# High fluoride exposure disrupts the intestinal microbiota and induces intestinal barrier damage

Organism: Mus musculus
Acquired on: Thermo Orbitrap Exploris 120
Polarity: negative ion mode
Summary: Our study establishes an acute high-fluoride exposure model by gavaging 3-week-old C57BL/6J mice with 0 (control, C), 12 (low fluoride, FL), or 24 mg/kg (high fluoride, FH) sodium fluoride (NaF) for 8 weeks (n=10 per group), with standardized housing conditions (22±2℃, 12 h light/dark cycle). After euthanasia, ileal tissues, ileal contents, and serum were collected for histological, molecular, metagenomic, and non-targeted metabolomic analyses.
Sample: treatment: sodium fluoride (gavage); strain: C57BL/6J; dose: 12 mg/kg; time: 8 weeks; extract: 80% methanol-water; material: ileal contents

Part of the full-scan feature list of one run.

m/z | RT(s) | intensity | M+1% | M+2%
909.6055 | 293 | 1.8e6 | 64 | -
960.6168 | 293 | 1.6e6 | 70 | 24
471.2413 | 293 | 1.6e6 | - | -
906.5713 | 293 | 1.1e6 | - | -
939.5838 | 293 | 1.1e6 | - | -
501.7607 | 293 | 1.0e6 | - | -
932.5819 | 293 | 7.8e5 | - | -
933.4966 | 294 | 1.6e6 | - | -
399.1835 | 294 | 7.0e5 | - | -
146.9216 | 294 | 6.3e5 | - | -
453.2423 | 294 | 3.5e6 | - | -
915.4878 | 294 | 1.5e6 | - | -
237.1125 | 294 | 1.5e6 | - | -
873.5899 | 294 | 1.1e6 | - | -
909.5496 | 294 | 1.1e6 | - | -
113.3213 | 294 | 7.5e5 | - | -
391.1783 | 294 | 3.3e6 | - | -
133.9232 | 294 | 7.0e5 | - | -
90.9536 | 295 | 2.0e6 | - | -
505.2096 | 295 | 1.9e6 | - | -
204.1449 | 295 | 1.6e6 | - | -
239.0589 | 295 | 1.2e6 | - | -
523.2202 | 295 | 2.4e6 | - | -
204.1387 | 295 | 9.3e5 | - | -
869.5741 | 295 | 8.4e5 | - | -
203.8940 | 295 | 3.0e6 | - | -
118.9266 | 295 | 1.4e6 | - | -
878.5633 | 295 | 1.1e6 | - | -
705.9061 | 296 | 1.9e6 | - | -
203.8875 | 296 | 1.1e6 | - | -
423.1838 | 296 | 7.8e5 | - | -
935.5528 | 296 | 9.6e5 | - | -
909.6066 | 296 | 6.5e5 | - | -
99.9256 | 296 | 6.0e5 | - | -
448.3061 | 296 | 8.9e5 | - | -
146.9215 | 296 | 6.5e5 | - | -
102.9317 | 296 | 9.9e5 | - | -
113.3222 | 296 | 9.0e5 | - | -
225.0611 | 297 | 8.1e5 | - | -
856.5913 | 297 | 6.0e5 | - | -
909.0427 | 297 | 1.6e6 | 67 | -
916.4922 | 297 | 9.3e5 | - | -
116.9207 | 297 | 6.7e5 | - | -
937.5649 | 297 | 6.1e5 | - | -
88.8414 | 297 | 1.9e6 | - | -
932.5829 | 297 | 1.3e6 | 46 | -
406.2666 | 297 | 1.3e6 | - | -
179.0557 | 297 | 1.0e6 | - | -
879.5276 | 297 | 9.9e5 | - | -
88.9534 | 297 | 2.0e6 | - | -
607.1291 | 297 | 1.2e6 | - | -
465.3213 | 297 | 9.1e5 | - | -
723.5404 | 297 | 8.9e5 | - | -
694.2847 | 297 | 7.8e5 | - | -
315.2532 | 298 | 3.3e6 | 25 | -
696.9053 | 298 | 1.8e6 | 89 | -
87.0643 | 298 | 1.6e6 | - | -
693.2825 | 298 | 9.7e5 | - | -
594.3058 | 298 | 7.1e5 | - | -
536.2998 | 298 | 6.4e5 | - | -
629.3347 | 298 | 6.3e5 | - | -
208.4952 | 298 | 4.0e5 | - | -
985.6491 | 298 | 1.3e6 | 78 | -
835.5475 | 298 | 1.0e6 | 56 | -
532.3012 | 298 | 6.4e5 | - | -
494.2623 | 298 | 6.2e5 | - | -
512.3038 | 298 | 4.6e5 | - | -
511.2723 | 298 | 1.4e6 | - | -
489.2144 | 298 | 1.0e6 | - | -
491.7541 | 298 | 8.5e5 | 35 | -
781.5596 | 298 | 7.4e5 | 42 | -
526.2545 | 298 | 5.7e5 | - | -
87.2877 | 298 | 4.5e5 | - | -
901.5043 | 298 | 4.2e5 | - | -
87.0648 | 299 | 3.4e6 | - | -
819.5518 | 299 | 2.4e6 | 52 | 75
483.2721 | 299 | 2.2e6 | 30 | 21
327.2168 | 299 | 2.0e6 | - | -
87.1763 | 299 | 1.7e6 | - | -
496.2727 | 299 | 1.2e6 | - | -
539.2151 | 299 | 1.2e6 | 41 | 50
499.3065 | 299 | 8.8e5 | - | -
515.2846 | 299 | 6.6e5 | - | -
919.5580 | 299 | 6.4e5 | 56 | -
583.1970 | 299 | 4.8e5 | - | -
863.5328 | 299 | 4.4e5 | - | -
661.2750 | 299 | 4.0e5 | - | -
427.2608 | 299 | 3.4e6 | 27 | 32
311.2219 | 299 | 2.9e6 | - | -
688.9075 | 299 | 2.2e6 | 89 | -
471.2411 | 299 | 1.9e6 | 27 | -
459.2717 | 299 | 1.3e6 | 32 | -
594.2402 | 299 | 1.2e6 | - | -
596.3611 | 299 | 1.2e6 | - | -
484.7643 | 299 | 1.0e6 | 44 | -
221.0851 | 299 | 6.9e5 | - | -
805.5584 | 299 | 6.5e5 | 51 | -
680.9107 | 299 | 5.6e5 | - | -
301.1471 | 299 | 5.3e5 | - | -
518.3474 | 299 | 5.2e5 | - | -
